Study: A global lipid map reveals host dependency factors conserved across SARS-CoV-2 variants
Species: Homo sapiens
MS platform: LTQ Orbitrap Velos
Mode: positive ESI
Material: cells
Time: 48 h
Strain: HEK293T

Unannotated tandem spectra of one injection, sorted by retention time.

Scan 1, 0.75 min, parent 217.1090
(109.1460,6)
(111.0849,7)
(155.1646,58)
(158.1490,7)
(159.1982,7)
(176.1677,5)
(199.1325,100)
(200.1852,7)

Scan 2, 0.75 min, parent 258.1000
(216.2291,1)
(251.7513,1)
(251.8704,1)
(258.0967,100)

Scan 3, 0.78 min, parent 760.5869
(184.0484,100)
(281.1083,12)
(282.1075,2)
(283.0741,4)
(343.1583,3)
(355.8114,4)
(485.0595,3)
(496.4927,3)
(505.0137,14)
(506.1385,5)
(619.6982,2)
(664.0609,2)
(678.9895,6)
(701.4656,5)

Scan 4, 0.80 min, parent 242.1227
(123.0932,13)
(142.1389,3)
(163.9953,21)
(180.1180,18)
(182.0479,23)
(205.9627,6)
(223.1784,33)
(224.2079,100)

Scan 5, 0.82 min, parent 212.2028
(72.1947,100)
(86.1415,33)
(110.3354,14)
(136.4141,55)
(137.2790,7)
(138.1325,13)
(140.2494,7)
(142.2392,11)
(152.4425,30)
(177.1750,14)
(178.2545,25)
(180.2450,7)
(194.3142,75)
(195.2546,31)

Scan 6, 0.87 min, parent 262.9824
(105.0083,100)
(123.1163,8)
(148.1553,8)
(148.9666,6)
(152.1665,34)
(161.1178,11)
(165.1860,21)
(180.9279,16)
(224.7435,7)
(233.2871,8)
(244.3064,27)
(245.2476,28)
(245.9636,6)

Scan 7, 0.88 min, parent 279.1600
(91.0941,33)
(104.0261,39)
(130.9310,42)
(139.1450,61)
(176.8110,39)
(196.9267,78)
(211.8236,39)
(220.9708,100)
(230.8027,44)

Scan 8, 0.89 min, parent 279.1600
(77.9932,7)
(149.0576,53)
(153.0848,10)
(161.0736,8)
(167.0937,26)
(169.1817,14)
(173.0394,8)
(188.1032,6)
(195.1806,4)
(203.0150,6)
(205.1613,100)
(221.0356,7)
(243.3045,25)
(251.3057,8)

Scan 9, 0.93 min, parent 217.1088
(111.1334,6)
(129.1016,5)
(155.1834,100)
(157.1571,4)
(173.1650,89)
(176.1175,9)

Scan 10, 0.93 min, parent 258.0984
(144.9133,1)
(157.0369,1)
(206.1293,2)
(258.0968,100)

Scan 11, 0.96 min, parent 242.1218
(81.0476,14)
(88.0208,9)
(182.1680,9)
(183.1708,10)
(201.0844,2)
(206.8274,37)
(224.2056,40)
(225.2351,100)

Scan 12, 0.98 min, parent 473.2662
(137.0949,23)
(181.1768,23)
(195.1090,39)
(244.2562,31)
(267.0720,73)
(329.2568,43)
(349.3915,39)
(357.1937,54)
(362.1219,53)
(388.9130,45)
(390.0763,32)
(391.0289,42)
(404.8842,21)
(455.2387,100)

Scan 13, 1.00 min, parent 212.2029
(71.0145,24)
(84.0708,6)
(104.1193,10)
(124.0711,29)
(136.1331,19)
(148.0759,7)
(155.1437,20)
(180.0937,37)
(194.2391,100)
(195.1992,95)

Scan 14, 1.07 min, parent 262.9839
(105.0408,80)
(139.0718,28)
(151.1854,28)
(165.1838,61)
(179.0563,20)
(181.1246,100)
(183.1846,35)
(205.2070,11)
(227.2239,22)
(246.2431,15)

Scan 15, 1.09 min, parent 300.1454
(99.0567,11)
(128.8576,10)
(139.0628,13)
(213.1251,8)
(219.2592,5)
(240.2869,10)
(241.1658,4)
(241.9593,15)
(243.1972,7)
(268.3155,100)
(269.2471,59)
(273.3397,9)
(282.2549,97)
(283.1843,47)

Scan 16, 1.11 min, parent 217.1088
(111.1138,2)
(128.9751,9)
(140.1076,1)
(143.0857,3)
(155.0903,50)
(158.0332,5)
(173.2014,100)
(175.1169,4)
(176.1484,8)
(199.2257,53)

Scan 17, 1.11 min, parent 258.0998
(100.8617,1)
(110.9008,1)
(127.9912,1)
(154.9544,1)
(156.8517,1)
(180.9156,1)
(252.1651,2)
(258.0969,100)

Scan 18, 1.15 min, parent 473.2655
(193.1889,18)
(195.0227,19)
(261.3213,18)
(267.1879,34)
(344.8162,15)
(391.1018,46)
(391.8602,13)
(405.0213,27)
(412.9828,26)
(414.2799,11)
(415.1512,51)
(429.1826,27)
(455.4485,100)
(456.4427,30)

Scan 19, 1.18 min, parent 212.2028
(95.0074,7)
(107.9723,12)
(136.1492,46)
(140.1075,10)
(141.1671,46)
(153.1986,26)
(154.1149,30)
(155.1184,6)
(165.1691,2)
(195.2094,100)

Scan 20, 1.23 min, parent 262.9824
(105.0896,78)
(107.0835,1)
(109.0947,49)
(181.0773,2)
(193.2013,13)
(200.1887,10)
(206.9561,12)
(217.2253,6)
(219.1928,5)
(245.1650,100)

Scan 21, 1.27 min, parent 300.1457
(97.0488,5)
(123.0930,11)
(177.1923,8)
(182.0493,9)
(207.1299,34)
(212.1373,25)
(220.2480,9)
(225.2149,4)
(232.2143,8)
(254.3182,31)
(269.2493,23)
(283.2543,100)

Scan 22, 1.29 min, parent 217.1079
(129.1248,21)
(155.1206,100)
(158.0724,20)
(173.1261,78)
(175.1050,4)
(188.7826,5)
(198.1168,2)
(199.2375,98)

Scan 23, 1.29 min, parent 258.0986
(112.0721,1)
(151.9010,2)
(218.8189,2)
(224.9945,1)
(229.1206,1)
(258.0970,100)

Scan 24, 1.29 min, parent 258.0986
(198.2120,9)
(213.9917,12)
(240.1753,100)
(241.2307,47)

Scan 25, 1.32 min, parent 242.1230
(80.9943,22)
(135.0944,4)
(142.0245,21)
(159.1505,16)
(170.1471,18)
(182.1858,72)
(200.2378,18)
(219.1570,22)
(222.8967,5)
(224.2247,100)
(225.2431,77)

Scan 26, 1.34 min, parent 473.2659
(249.2252,28)
(325.3319,22)
(353.3858,40)
(357.1689,47)
(357.8645,28)
(381.2987,27)
(388.2191,24)
(389.0007,28)
(391.1268,100)
(413.1532,65)
(414.1641,41)
(424.2796,51)
(455.2299,82)
(456.1764,30)

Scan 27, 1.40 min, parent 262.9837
(104.9798,42)
(123.0096,10)
(133.1046,12)
(174.1592,13)
(181.0819,15)
(203.2450,7)
(205.1578,8)
(206.0942,10)
(207.1678,9)
(222.0576,4)
(245.1558,100)

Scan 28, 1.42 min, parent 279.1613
(99.0057,41)
(127.8390,33)
(138.0490,37)
(161.8546,39)
(178.2043,38)
(185.0745,38)
(220.9714,100)
(222.2368,43)
(234.9922,37)

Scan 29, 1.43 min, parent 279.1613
(83.1073,4)
(117.0727,7)
(149.1086,59)
(156.0837,2)
(159.1904,4)
(161.1347,2)
(165.1488,14)
(184.9158,4)
(196.9760,8)
(205.0320,100)
(221.1670,31)
(221.9261,10)
(261.2807,31)
(261.9724,4)

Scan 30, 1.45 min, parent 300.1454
(103.0906,21)
(123.0982,9)
(170.2039,7)
(215.1652,18)
(217.1368,22)
(240.2505,3)
(263.3063,2)
(282.2727,60)
(283.2711,100)
(284.0163,7)

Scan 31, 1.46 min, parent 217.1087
(85.1040,1)
(109.1123,2)
(111.1163,13)
(129.1678,21)
(134.8674,9)
(155.1183,100)
(157.1990,7)
(157.9965,4)
(173.1238,64)
(176.0344,3)
(199.1348,54)
(200.1943,1)

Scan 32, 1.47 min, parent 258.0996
(104.9754,1)
(111.1117,2)
(117.0091,2)
(122.1513,2)
(152.0527,2)
(182.8226,2)
(258.0968,100)

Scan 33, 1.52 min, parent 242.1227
(102.0117,11)
(166.1935,12)
(183.1967,32)
(200.2313,16)
(200.9932,12)
(207.1875,40)
(214.2665,8)
(224.2215,97)
(225.2530,100)

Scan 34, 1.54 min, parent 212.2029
(68.1021,3)
(99.1330,19)
(136.1619,100)
(137.0359,33)
(138.1417,5)
(140.1465,25)
(150.1183,7)
(155.1932,28)
(166.1560,23)
(169.8484,45)
(194.1510,29)
(195.1623,39)

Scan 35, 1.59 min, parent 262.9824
(105.0537,100)
(133.0728,20)
(139.0022,12)
(151.1540,15)
(181.0301,38)
(191.1217,9)
(244.3011,17)
(245.2901,50)

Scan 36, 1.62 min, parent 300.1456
(76.1008,4)
(100.0910,8)
(106.0333,3)
(110.0868,4)
(123.1093,2)
(153.0901,2)
(168.1669,4)
(226.2765,6)
(228.2378,1)
(240.1577,3)
(263.2456,1)
(268.3230,100)
(282.3347,39)
(283.2999,45)

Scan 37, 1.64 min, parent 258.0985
(111.0170,2)
(114.0000,2)
(117.1582,2)
(142.1579,1)
(212.8718,3)
(219.0859,1)
(258.0966,100)

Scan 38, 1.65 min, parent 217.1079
(87.0167,5)
(128.9257,10)
(145.0113,5)
(155.0734,100)
(157.1830,6)
(158.0390,12)
(158.8835,3)
(173.1510,49)
(199.2030,91)

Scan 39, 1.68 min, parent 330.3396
(98.9837,1)
(104.9926,2)
(112.1479,1)
(140.0274,1)
(144.1169,1)
(144.1259,1)
(156.1042,1)
(186.0597,2)
(237.8338,1)
(238.1040,1)
(269.2656,4)
(284.8466,1)
(330.3374,100)

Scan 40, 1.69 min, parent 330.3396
(106.1075,4)
(175.1097,8)
(186.1252,4)
(214.1814,8)
(245.1620,4)
(246.1547,5)
(249.0912,6)
(253.0764,16)
(254.1181,19)
(269.2730,100)
(270.0481,24)
(291.1447,3)
(312.2895,24)
(313.2619,14)

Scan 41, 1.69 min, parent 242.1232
(100.1311,34)
(157.0468,21)
(165.2099,34)
(181.0139,42)
(182.0779,96)
(198.8768,27)
(200.2537,18)
(224.1148,22)
(225.1995,100)

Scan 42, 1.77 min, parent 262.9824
(72.9812,8)
(105.0808,48)
(132.1648,17)
(135.0384,6)
(173.1719,24)
(181.0173,35)
(190.1228,15)
(190.9455,19)
(220.2375,19)
(222.0813,13)
(227.1161,15)
(240.1596,30)
(245.2994,100)

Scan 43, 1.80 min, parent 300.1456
(128.8836,3)
(166.0687,18)
(182.1834,15)
(188.1920,11)
(210.7704,7)
(215.1641,12)
(239.1944,7)
(283.3499,100)
(291.1534,11)

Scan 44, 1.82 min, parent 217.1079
(101.0681,4)
(111.1193,17)
(125.0732,1)
(129.0766,31)
(137.0734,4)
(155.1392,100)
(158.0072,6)
(161.1990,7)
(173.1935,82)
(176.0164,8)
(180.1394,18)
(199.2090,46)
(200.1014,9)

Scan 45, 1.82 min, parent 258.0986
(100.0182,2)
(224.9917,2)
(258.0968,100)

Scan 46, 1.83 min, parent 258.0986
(143.0405,29)
(169.9392,21)
(173.0927,43)
(180.2084,15)
(190.1671,62)
(230.2526,78)
(231.1512,100)
(235.0199,42)

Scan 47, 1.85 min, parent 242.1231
(117.0803,13)
(137.0983,15)
(139.9975,5)
(142.1300,23)
(153.1965,9)
(154.2011,4)
(183.9594,10)
(207.2583,53)
(210.1332,42)
(224.2183,82)
(225.2514,100)

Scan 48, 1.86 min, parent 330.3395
(104.9924,2)
(113.0450,1)
(145.1040,1)
(145.9584,1)
(183.2017,1)
(211.0340,1)
(269.2672,4)
(283.8896,1)
(306.9309,1)
(330.3373,100)

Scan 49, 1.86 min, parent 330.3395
(177.0005,32)
(186.0603,14)
(187.1386,15)
(206.1915,18)
(238.0860,24)
(252.1431,34)
(253.0919,60)
(254.0204,26)
(255.1732,17)
(263.1154,19)
(270.2934,22)
(287.1650,12)
(312.3183,82)
(313.1075,100)

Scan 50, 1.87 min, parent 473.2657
(123.0920,64)
(209.1097,41)
(321.0387,40)
(325.2497,33)
(341.2527,30)
(385.3078,73)
(387.0613,36)
(391.0227,65)
(397.2664,38)
(399.3343,25)
(405.3415,43)
(413.7662,47)
(415.0888,100)
(441.2078,30)

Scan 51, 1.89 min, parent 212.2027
(100.0738,15)
(136.1308,100)
(137.1134,16)
(153.1454,50)
(179.2167,12)
(180.0254,20)

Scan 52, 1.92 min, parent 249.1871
(118.1087,1)
(133.0397,13)
(151.0883,3)
(160.1694,16)
(161.1263,100)
(175.0364,14)
(176.1801,84)
(189.1591,14)
(191.1273,5)
(193.1580,3)
(204.2229,1)
(221.2717,4)
(231.2938,8)

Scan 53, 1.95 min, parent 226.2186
(72.0089,40)
(84.0795,23)
(136.1100,19)
(138.1691,55)
(150.0805,50)
(155.1426,19)
(165.1922,17)
(166.1313,100)
(167.2043,82)
(179.9236,20)
(192.1528,43)
(193.1602,22)
(194.1174,18)
(209.1996,73)

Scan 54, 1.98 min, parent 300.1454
(107.1071,3)
(160.0233,5)
(191.1852,4)
(193.1401,14)
(215.1697,7)
(263.9702,4)
(268.3371,100)
(269.2990,18)
(283.1999,75)

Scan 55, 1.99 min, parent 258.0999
(104.8741,2)
(111.0220,1)
(155.9796,1)
(168.2203,2)
(197.0129,1)
(218.0269,1)
(242.1514,2)
(254.0608,2)
(258.0968,100)

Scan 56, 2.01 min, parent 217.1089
(83.0137,8)
(110.9681,17)
(129.0461,4)
(130.1091,2)
(141.0130,15)
(155.1204,96)
(157.0934,11)
(173.2114,100)
(193.9124,12)
(199.1953,81)

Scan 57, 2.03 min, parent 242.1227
(80.9313,6)
(137.9742,17)
(142.1083,4)
(178.0791,6)
(183.0994,7)
(207.1660,42)
(214.7842,12)
(223.2405,18)
(224.2032,100)

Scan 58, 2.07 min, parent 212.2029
(98.9501,13)
(109.0508,12)
(127.0828,15)
(137.1639,74)
(141.1689,23)
(166.1242,13)
(178.1561,8)
(179.1938,24)
(184.1084,83)
(194.1794,100)

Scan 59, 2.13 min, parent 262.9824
(80.9943,6)
(105.0497,70)
(137.0226,7)
(148.0652,10)
(159.0318,19)
(181.1714,5)
(189.0587,9)
(203.2025,24)
(205.0881,14)
(217.2418,37)
(219.0723,26)
(220.9811,11)
(235.2872,7)
(245.2050,100)

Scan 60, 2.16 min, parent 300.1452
(92.9648,9)
(149.1749,7)
(183.1923,7)
(189.0629,12)
(239.1358,15)
(240.2007,13)
(241.2669,9)
(264.2426,7)
(268.3233,83)
(269.2628,29)
(271.3385,21)
(281.3101,33)
(282.3276,100)
(283.2946,74)
